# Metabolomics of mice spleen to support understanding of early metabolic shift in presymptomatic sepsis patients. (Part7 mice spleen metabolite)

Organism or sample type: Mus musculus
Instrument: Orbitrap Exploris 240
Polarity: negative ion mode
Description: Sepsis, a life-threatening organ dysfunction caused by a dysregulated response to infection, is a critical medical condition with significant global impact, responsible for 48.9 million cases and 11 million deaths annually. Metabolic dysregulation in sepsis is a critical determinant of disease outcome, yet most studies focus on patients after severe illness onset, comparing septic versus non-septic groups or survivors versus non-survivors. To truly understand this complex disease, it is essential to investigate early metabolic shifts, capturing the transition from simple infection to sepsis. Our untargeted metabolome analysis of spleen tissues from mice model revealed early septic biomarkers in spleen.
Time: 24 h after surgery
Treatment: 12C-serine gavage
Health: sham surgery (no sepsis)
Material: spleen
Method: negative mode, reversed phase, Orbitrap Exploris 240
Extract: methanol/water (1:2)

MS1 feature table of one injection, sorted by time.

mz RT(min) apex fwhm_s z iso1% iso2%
478.971 5.36 1.7e5 3 - - -
416.995 5.36 1.0e5 3 - - -
460.045 5.36 9.8e4 3 - - -
316.152 5.36 9.3e4 3 - - -
355.126 5.36 9.0e4 3 - - -
382.026 5.36 7.5e4 3 - - -
277.119 5.36 6.6e4 3 - - -
418.992 5.36 6.3e4 3 - - -
131.035 5.36 5.8e4 3 - - -
102.949 5.37 3.7e5 13 - - -
437.053 5.37 2.9e5 3 1 18 -
403.097 5.37 2.0e5 3 - - -
427.024 5.37 1.9e5 3 - - -
350.183 5.37 1.9e5 3 - - -
534.226 5.37 1.6e5 2 1 37 -
330.167 5.37 1.2e5 3 - - -
283.077 5.37 9.8e4 4 - - -
387.225 5.37 8.2e4 3 - - -
575.168 5.37 6.8e4 2 - - -
394.056 5.37 6.6e4 3 - - -
302.066 5.38 2.9e5 3 - - -
301.131 5.38 2.7e5 3 - - -
400.983 5.38 1.5e5 3 - - -
411.012 5.38 1.4e5 3 - - -
563.747 5.38 8.5e4 3 - - -
304.063 5.38 8.5e4 2 - - -
440.263 5.38 5.8e4 3 - - -
346.162 5.39 3.3e5 3 1 14 -
522.753 5.39 1.3e5 2 2 52 -
390.954 5.39 1.1e5 3 - - -
364.199 5.39 1.1e5 3 - - -
329.220 5.39 6.4e4 3 - - -
392.951 5.39 6.2e4 3 - - -
136.910 5.40 2.6e5 15 - - -
126.881 5.40 2.4e5 9 - - -
336.859 5.40 2.3e5 15 1 10 24
180.900 5.40 2.2e5 9 - - -
515.247 5.40 2.1e5 3 - - -
170.871 5.40 2.0e5 9 - - -
239.903 5.40 1.9e5 9 - - -
128.878 5.40 1.5e5 9 - - -
819.427 5.40 1.3e5 3 - - -
197.902 5.40 1.1e5 9 - - -
307.856 5.40 1.1e5 9 - - -
326.830 5.40 1.0e5 9 - - -
138.907 5.40 8.5e4 9 - - -
257.914 5.40 8.4e4 8 - - -
681.862 5.40 7.5e4 3 2 85 -
248.887 5.40 7.4e4 4 - - -
258.916 5.40 7.3e4 5 - - -
92.920 5.40 7.1e4 9 - - -
193.877 5.40 6.9e4 9 - - -
149.887 5.40 5.8e4 14 - - -
215.868 5.41 3.4e5 5 - - -
125.873 5.41 3.0e5 5 - - -
221.947 5.41 2.9e5 26 - - -
217.866 5.41 2.2e5 4 - - -
127.870 5.41 2.0e5 4 - - -
229.874 5.41 2.0e5 9 - - -
137.899 5.41 1.9e5 6 - - -
177.957 5.41 1.4e5 27 - - -
211.918 5.41 1.4e5 8 - - -
219.846 5.41 1.2e5 5 - - -
157.872 5.41 1.1e5 11 - - -
205.840 5.41 9.0e4 4 - - -
207.837 5.41 9.0e4 5 - - -
238.858 5.41 8.1e4 7 - - -
167.928 5.41 7.3e4 5 - - -
231.871 5.41 7.1e4 8 - - -
153.900 5.41 6.7e4 5 - - -
197.890 5.41 6.1e4 9 - - -
389.984 5.42 4.8e5 3 1 16 63
400.013 5.42 3.5e5 3 - - -
410.042 5.42 3.1e5 3 1 19 -
226.120 5.42 2.3e5 3 - - -
129.936 5.42 1.5e5 11 - - -
470.237 5.42 1.3e5 3 - - -
402.010 5.42 1.1e5 3 - - -
365.044 5.42 9.4e4 3 - - -
221.843 5.42 8.7e4 5 - - -
372.138 5.42 7.1e4 3 - - -
123.902 5.42 6.8e4 5 - - -
581.269 5.44 2.4e5 3 1 20 -
459.930 5.44 1.5e5 3 1 28 -
343.235 5.44 1.3e5 3 - - -
932.460 5.44 1.3e5 3 1 51 -
469.959 5.44 1.2e5 3 - - -
479.988 5.44 1.2e5 3 - - -
294.123 5.44 1.1e5 3 - - -
357.961 5.44 1.1e5 3 - - -
221.093 5.44 1.1e5 3 - - -
379.112 5.44 7.5e4 3 - - -
450.165 5.44 7.5e4 3 - - -
391.235 5.44 6.0e4 3 - - -
296.100 5.45 5.2e5 3 1 12 -
479.239 5.45 4.2e5 3 1 23 32
384.988 5.45 4.1e5 3 1 12 33
489.268 5.45 3.7e5 3 1 21 -
374.960 5.45 2.1e5 3 - - -
506.258 5.45 2.0e5 3 - - -
696.297 5.45 2.0e5 3 1 43 -
341.085 5.45 2.0e5 3 - - -
745.375 5.45 1.7e5 3 - - -
364.088 5.45 1.6e5 3 - - -
233.097 5.45 1.6e5 3 - - -
381.155 5.45 1.3e5 3 - - -
376.956 5.45 1.3e5 3 - - -
557.255 5.45 9.8e4 3 - - -
274.141 5.45 9.6e4 3 - - -
436.081 5.45 6.9e4 3 - - -
459.171 5.45 6.7e4 3 - - -
316.188 5.46 3.9e5 4 1 14 -
450.149 5.46 3.0e5 3 - - -
379.024 5.46 2.5e5 3 - - -
286.071 5.46 2.5e5 3 - - -
378.016 5.46 2.3e5 3 - - -
718.380 5.46 1.6e5 3 1 28 -
258.146 5.46 1.2e5 3 - - -
357.214 5.46 9.9e4 3 - - -
481.079 5.46 9.9e4 3 - - -
297.058 5.46 9.6e4 3 - - -
471.051 5.46 9.1e4 3 - - -
288.068 5.46 8.3e4 3 - - -
673.353 5.46 7.6e4 3 - - -
461.022 5.46 6.8e4 3 - - -
430.181 5.46 6.6e4 3 - - -
426.053 5.46 6.5e4 3 - - -
213.088 5.47 4.3e5 3 - - -
245.114 5.47 3.2e5 3 - - -
403.964 5.47 1.6e5 3 - - -
367.987 5.47 1.3e5 3 - - -
390.037 5.47 9.8e4 3 - - -
347.086 5.47 6.9e4 3 - - -
368.994 5.47 6.6e4 3 - - -
160.842 5.48 4.4e5 9 - - -
162.839 5.48 4.0e5 10 - - -
164.836 5.48 1.5e5 8 - - -
359.183 5.48 1.5e5 3 - - -
172.868 5.48 1.4e5 9 - - -
183.848 5.48 1.3e5 9 - - -
187.861 5.48 1.3e5 8 - - -
256.955 5.48 1.1e5 9 - - -
189.858 5.48 9.2e4 8 - - -
182.897 5.48 8.5e4 9 - - -
338.184 5.48 6.9e4 3 - - -
170.833 5.48 6.8e4 9 - - -
340.128 5.49 1.4e5 3 - - -
307.016 5.49 1.2e5 3 - - -
610.290 5.49 8.9e4 3 - - -
317.091 5.49 8.6e4 3 - - -
304.152 5.49 6.5e4 4 - - -
528.268 5.50 2.9e5 3 - - -
272.125 5.50 2.1e5 3 - - -
475.983 5.50 1.3e5 3 - - -
776.358 5.50 1.2e5 3 1 32 -
273.055 5.50 1.1e5 2 - - -
265.083 5.50 8.5e4 3 - - -
363.050 5.50 7.4e4 5 - - -
187.109 5.50 6.4e4 7 - - -
416.252 5.50 6.4e4 6 - - -
490.174 5.51 4.9e5 3 1 21 -
640.254 5.51 4.3e5 2 - - -
308.024 5.51 3.0e5 3 - - -
352.101 5.51 2.9e5 3 - - -
459.210 5.51 2.9e5 2 - - -
503.101 5.51 1.4e5 3 - - -
297.995 5.51 1.4e5 3 - - -
638.364 5.51 1.4e5 3 2 77 -
359.055 5.51 1.3e5 3 - - -
310.021 5.51 1.1e5 3 - - -
129.019 5.51 1.1e5 3 - - -
154.089 5.51 9.3e4 3 - - -
199.007 5.51 9.3e4 6 - - -
463.982 5.51 9.3e4 3 - - -
299.992 5.51 9.0e4 3 - - -
394.162 5.51 8.9e4 2 - - -
360.178 5.51 7.9e4 3 - - -
180.034 5.51 7.3e4 6 - - -
467.124 5.51 6.6e4 3 - - -
316.057 5.51 5.8e4 3 - - -
357.052 5.52 3.9e5 4 1 16 -
125.036 5.52 2.8e5 3 - - -
267.080 5.52 2.5e5 4 - - -
329.057 5.52 2.4e5 3 - - -
382.011 5.52 1.6e5 3 - - -
405.073 5.52 1.5e5 4 - - -
242.080 5.52 1.4e5 3 - - -
553.138 5.52 1.1e5 3 - - -
300.066 5.52 1.0e5 3 - - -
357.226 5.52 1.0e5 3 - - -
455.215 5.52 1.0e5 4 - - -
171.116 5.52 9.3e4 3 - - -
331.115 5.52 9.1e4 3 - - -
574.060 5.52 8.9e4 3 - - -
331.053 5.52 8.0e4 3 - - -
512.122 5.52 7.6e4 3 - - -
151.051 5.52 7.4e4 3 - - -
591.107 5.52 7.4e4 3 - - -
288.157 5.52 7.1e4 3 - - -
110.976 5.52 6.9e4 5 - - -
